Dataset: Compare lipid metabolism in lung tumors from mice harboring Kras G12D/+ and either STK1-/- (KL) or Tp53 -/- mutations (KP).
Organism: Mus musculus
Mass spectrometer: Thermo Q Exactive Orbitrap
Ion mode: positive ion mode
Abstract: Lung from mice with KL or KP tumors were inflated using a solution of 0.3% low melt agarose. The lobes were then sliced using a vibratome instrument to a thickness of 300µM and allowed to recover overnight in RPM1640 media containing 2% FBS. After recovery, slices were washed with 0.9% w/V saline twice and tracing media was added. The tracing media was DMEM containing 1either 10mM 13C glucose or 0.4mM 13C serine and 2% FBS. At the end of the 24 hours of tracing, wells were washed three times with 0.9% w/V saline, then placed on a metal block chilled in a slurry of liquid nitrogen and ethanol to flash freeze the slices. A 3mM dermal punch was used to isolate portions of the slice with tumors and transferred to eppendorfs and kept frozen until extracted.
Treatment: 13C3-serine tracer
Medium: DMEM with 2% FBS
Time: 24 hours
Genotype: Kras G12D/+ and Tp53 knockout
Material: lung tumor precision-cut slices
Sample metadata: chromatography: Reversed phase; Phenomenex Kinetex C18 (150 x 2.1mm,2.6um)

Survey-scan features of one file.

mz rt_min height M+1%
613.159 1.45 1.3e6 24
615.166 1.45 1.0e6 19
608.089 1.46 8.0e5 20
309.129 1.47 1.2e6 11
307.083 1.47 1.2e6 26
308.086 1.49 9.4e5 24
345.087 1.51 1.2e6 21
537.195 1.53 1.5e6 18
515.213 1.53 1.3e6 19
262.128 1.54 9.4e5 14
630.071 1.54 5.5e5 24
350.228 1.57 2.7e6 -
344.984 1.60 6.1e5 11
396.009 1.64 7.8e5 -
271.965 1.64 7.3e5 -
372.738 1.64 6.1e5 -
266.136 1.65 8.4e5 15
256.821 1.66 1.4e6 -
254.824 1.66 9.4e5 -
453.968 1.66 6.4e5 -
314.779 1.66 5.5e5 -
338.050 1.67 2.8e6 9
280.151 1.67 2.3e6 15
455.965 1.67 5.7e5 15
432.693 1.67 5.6e5 -
374.735 1.67 5.5e5 -
296.125 1.68 1.5e6 -
258.817 1.68 6.5e5 -
282.110 1.68 5.5e5 -
388.712 1.68 5.5e5 -
410.957 1.69 9.3e5 -
272.795 1.69 7.3e5 -
282.167 1.69 5.5e5 -
326.957 1.70 8.4e5 -
274.965 1.70 9.3e5 -
384.915 1.70 8.1e5 -
260.027 1.70 6.6e5 -
408.960 1.71 3.1e6 -
492.960 1.71 9.9e5 -
442.874 1.71 5.8e5 -
299.009 1.72 5.0e6 8
305.157 1.73 1.1e6 17
463.015 1.73 1.1e6 -
490.963 1.74 3.1e6 11
679.014 1.74 1.5e6 19
466.919 1.74 1.2e6 -
468.916 1.74 7.6e5 -
460.845 1.74 5.5e5 -
261.131 1.75 3.8e6 -
572.966 1.75 1.9e6 -
326.056 1.75 1.4e6 -
434.008 1.75 1.3e6 -
254.983 1.75 1.0e6 -
548.922 1.75 6.8e5 -
444.871 1.75 5.5e5 -
545.018 1.76 9.8e5 -
482.893 1.76 9.3e5 -
354.024 1.76 7.9e5 -
418.989 1.76 6.0e5 -
458.848 1.76 5.5e5 -
262.925 1.77 2.1e6 -
736.972 1.77 6.0e5 -
597.011 1.77 3.9e6 16
277.105 1.77 2.2e6 12
284.009 1.77 6.7e5 -
400.890 1.77 6.7e5 -
564.896 1.77 5.7e5 -
508.934 1.78 6.3e5 -
392.106 1.79 3.3e6 12
298.025 1.79 1.2e6 -
654.969 1.79 1.0e6 -
421.132 1.79 6.5e5 -
426.931 1.79 6.4e5 -
342.931 1.79 6.2e5 -
484.890 1.79 6.2e5 -
260.928 1.80 5.1e6 -
553.169 1.80 2.4e6 16
424.934 1.80 1.8e6 -
340.072 1.80 1.3e6 -
408.080 1.80 1.3e6 14
588.940 1.80 1.1e6 21
464.117 1.80 9.5e5 19
372.210 1.80 9.2e5 18
619.198 1.80 8.3e5 -
290.938 1.80 6.5e5 -
522.911 1.80 6.4e5 -
670.943 1.80 6.3e5 -
506.937 1.81 1.7e6 -
282.096 1.81 9.5e5 -
397.171 1.81 8.1e5 -
278.900 1.81 7.3e5 -
474.109 1.81 5.5e5 -
366.975 1.82 4.6e6 -
448.143 1.82 2.4e6 12
276.902 1.82 1.6e6 -
407.096 1.82 9.3e5 -
473.125 1.82 6.0e5 -
530.982 1.83 3.9e6 13
391.122 1.83 2.9e6 -
377.106 1.83 9.1e5 -
